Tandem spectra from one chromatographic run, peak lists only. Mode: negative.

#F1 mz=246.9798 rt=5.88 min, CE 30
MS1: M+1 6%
59.014 (999), 100.977 (38)

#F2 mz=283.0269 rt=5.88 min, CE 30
59.015 (999), 157.038 (230), 201.019 (342), 201.041 (98), 248.965 (109)

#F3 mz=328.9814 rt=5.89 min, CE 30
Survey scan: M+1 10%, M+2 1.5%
59.014 (539), 141.018 (999), 206.936 (50), 206.948 (42)

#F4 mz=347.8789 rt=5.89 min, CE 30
180.029 (70), 188.939 (999), 294.893 (535), 294.906 (297)

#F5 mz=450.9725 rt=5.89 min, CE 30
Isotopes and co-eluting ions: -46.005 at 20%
204.970 (745), 246.971 (218), 246.989 (818), 286.969 (999), 286.980 (588)

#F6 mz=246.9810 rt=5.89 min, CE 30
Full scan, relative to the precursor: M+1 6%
59.014 (999)

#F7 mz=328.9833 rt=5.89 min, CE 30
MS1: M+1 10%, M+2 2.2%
59.014 (554), 141.016 (999), 164.976 (67), 246.975 (44)

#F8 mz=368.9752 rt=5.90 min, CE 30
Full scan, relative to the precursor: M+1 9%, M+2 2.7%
59.014 (335), 141.016 (187), 186.963 (73), 188.941 (135), 204.970 (999), 246.978 (94)

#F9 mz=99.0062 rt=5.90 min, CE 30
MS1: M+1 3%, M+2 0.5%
59.015 (999)

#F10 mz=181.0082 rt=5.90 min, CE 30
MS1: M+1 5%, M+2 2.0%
59.014 (999)

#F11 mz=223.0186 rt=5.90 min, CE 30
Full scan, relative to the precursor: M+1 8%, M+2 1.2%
59.015 (999)

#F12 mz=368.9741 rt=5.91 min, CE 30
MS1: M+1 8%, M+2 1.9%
59.015 (277), 141.016 (151), 186.957 (48), 204.969 (999), 244.904 (37), 246.982 (76), 286.971 (31)

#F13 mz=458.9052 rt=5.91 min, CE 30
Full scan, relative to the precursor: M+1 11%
294.902 (999), 376.908 (147)

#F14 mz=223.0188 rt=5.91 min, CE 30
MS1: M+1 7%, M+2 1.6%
59.015 (999)

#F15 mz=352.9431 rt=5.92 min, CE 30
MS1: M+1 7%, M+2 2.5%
188.940 (999), 270.940 (56)

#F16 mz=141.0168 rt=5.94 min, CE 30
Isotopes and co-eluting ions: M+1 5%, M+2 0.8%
59.015 (999)

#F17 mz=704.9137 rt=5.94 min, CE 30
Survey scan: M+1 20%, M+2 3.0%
141.016 (97), 376.909 (65), 458.909 (494), 540.909 (999), 622.918 (167)

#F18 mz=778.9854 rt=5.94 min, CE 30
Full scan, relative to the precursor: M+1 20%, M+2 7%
141.016 (53), 328.983 (111), 368.973 (101), 410.986 (771), 450.977 (220), 451.011 (33), 492.985 (190), 532.984 (999), 574.988 (160), 598.949 (50), 614.982 (639), 696.990 (139)

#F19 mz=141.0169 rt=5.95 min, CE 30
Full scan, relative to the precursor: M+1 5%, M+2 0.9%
59.016 (999)

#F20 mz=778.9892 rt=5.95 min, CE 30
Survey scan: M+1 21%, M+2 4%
246.980 (47), 328.986 (87), 368.974 (138), 410.986 (777), 450.982 (268), 492.990 (265), 532.984 (999), 574.991 (111), 596.985 (38), 614.985 (712), 696.975 (107)

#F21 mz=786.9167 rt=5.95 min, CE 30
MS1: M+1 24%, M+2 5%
141.018 (108), 376.913 (50), 458.908 (63), 540.909 (473), 540.939 (62), 622.912 (999), 704.922 (307)

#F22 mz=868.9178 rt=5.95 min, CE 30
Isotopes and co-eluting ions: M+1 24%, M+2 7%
59.016 (39), 141.018 (217), 540.906 (115), 622.908 (428), 704.919 (999), 786.924 (749), 868.925 (49)

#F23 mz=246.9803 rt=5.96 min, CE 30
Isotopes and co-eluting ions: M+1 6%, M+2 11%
59.015 (999)

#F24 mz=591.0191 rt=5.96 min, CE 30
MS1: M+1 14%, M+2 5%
141.017 (999), 223.019 (371), 246.978 (65), 263.011 (277), 305.022 (155), 328.986 (40), 345.015 (299), 427.020 (42)

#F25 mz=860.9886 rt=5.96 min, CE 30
141.017 (58), 368.975 (62), 410.973 (33), 410.991 (145), 450.977 (169), 492.991 (210), 532.977 (499), 574.987 (230), 614.979 (999), 657.006 (100), 680.962 (42), 696.982 (682), 736.907 (35), 761.008 (36), 778.989 (259)

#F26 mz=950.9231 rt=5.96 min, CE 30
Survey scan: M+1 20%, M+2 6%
59.014 (38), 141.018 (236), 223.020 (41), 622.920 (60), 704.921 (447), 786.921 (999), 868.894 (240), 868.917 (213), 868.942 (531), 909.932 (93)

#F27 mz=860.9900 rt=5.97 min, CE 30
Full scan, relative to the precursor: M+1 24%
141.017 (105), 246.977 (44), 328.983 (166), 368.974 (33), 410.986 (263), 450.981 (173), 492.983 (161), 532.978 (276), 532.995 (171), 574.979 (183), 598.963 (93), 614.990 (999), 656.984 (124), 657.007 (138), 696.984 (652), 762.930 (38), 778.979 (145), 779.009 (145)

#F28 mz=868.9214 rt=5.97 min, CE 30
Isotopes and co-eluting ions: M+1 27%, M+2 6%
141.016 (192), 458.914 (41), 540.912 (125), 622.911 (538), 704.920 (999), 786.919 (590)

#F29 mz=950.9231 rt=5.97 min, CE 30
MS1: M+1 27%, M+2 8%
141.016 (316), 540.903 (33), 622.920 (61), 704.920 (405), 786.914 (894), 786.973 (69), 787.017 (39), 868.856 (31), 868.927 (999), 869.002 (41), 950.937 (87)

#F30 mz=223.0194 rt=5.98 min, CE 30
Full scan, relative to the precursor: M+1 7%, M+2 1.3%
59.015 (999)

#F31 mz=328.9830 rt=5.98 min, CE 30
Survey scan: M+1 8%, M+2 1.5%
59.014 (597), 141.016 (999), 164.977 (76), 246.981 (48)

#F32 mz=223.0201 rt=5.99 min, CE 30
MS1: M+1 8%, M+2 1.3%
59.016 (999)

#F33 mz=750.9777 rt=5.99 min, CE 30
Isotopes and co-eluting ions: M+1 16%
59.015 (125), 141.016 (999), 223.018 (40), 305.023 (31), 328.983 (61), 410.982 (74), 622.921 (39), 704.902 (39), 704.929 (81)

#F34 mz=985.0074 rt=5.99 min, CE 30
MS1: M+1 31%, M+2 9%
410.990 (52), 492.989 (72), 574.993 (209), 656.997 (541), 739.004 (999), 821.006 (735), 903.010 (173)

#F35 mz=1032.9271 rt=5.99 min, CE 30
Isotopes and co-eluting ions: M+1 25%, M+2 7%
141.016 (178), 410.997 (45), 540.918 (43), 622.899 (61), 704.912 (32), 704.931 (78), 738.992 (46), 786.921 (133), 786.950 (86), 868.900 (195), 868.933 (420), 909.930 (96), 950.937 (999)

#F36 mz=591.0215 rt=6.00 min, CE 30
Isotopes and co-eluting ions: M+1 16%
141.016 (999), 223.018 (460), 263.012 (283), 305.021 (251), 328.983 (32), 345.012 (258)

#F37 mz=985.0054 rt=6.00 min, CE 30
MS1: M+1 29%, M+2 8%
410.986 (57), 492.986 (66), 574.988 (180), 656.993 (523), 738.996 (999), 821.001 (694), 903.003 (149)

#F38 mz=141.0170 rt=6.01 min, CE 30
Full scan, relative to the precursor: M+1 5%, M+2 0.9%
59.015 (999)

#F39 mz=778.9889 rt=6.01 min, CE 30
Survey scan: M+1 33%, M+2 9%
286.970 (40), 328.980 (170), 368.972 (105), 410.985 (834), 450.977 (423), 492.991 (270), 532.982 (999), 574.989 (131), 614.984 (732), 696.986 (66)

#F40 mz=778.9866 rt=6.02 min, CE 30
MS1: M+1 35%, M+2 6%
305.021 (35), 328.981 (125), 368.969 (153), 387.029 (50), 410.986 (779), 450.982 (362), 492.984 (199), 493.004 (52), 532.979 (999), 574.979 (65), 574.997 (76), 614.984 (772), 696.964 (32), 696.995 (48)

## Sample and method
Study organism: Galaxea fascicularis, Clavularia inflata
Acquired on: ABI Sciex 6600 TripleTOF
Preparation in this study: Frozen holobiont ground, extracted with methanol/acetonitrile/water (2:2:1), dried, reconstituted in acetonitrile/water; HILIC (BEH Amide) LC-MS/MS on TripleTOF 6600, IDA, positive and negative modes.
Treatment: control (27 °C)
Method: HILIC, negative mode
Material: whole coral holobiont
Time: 72 h
Sample: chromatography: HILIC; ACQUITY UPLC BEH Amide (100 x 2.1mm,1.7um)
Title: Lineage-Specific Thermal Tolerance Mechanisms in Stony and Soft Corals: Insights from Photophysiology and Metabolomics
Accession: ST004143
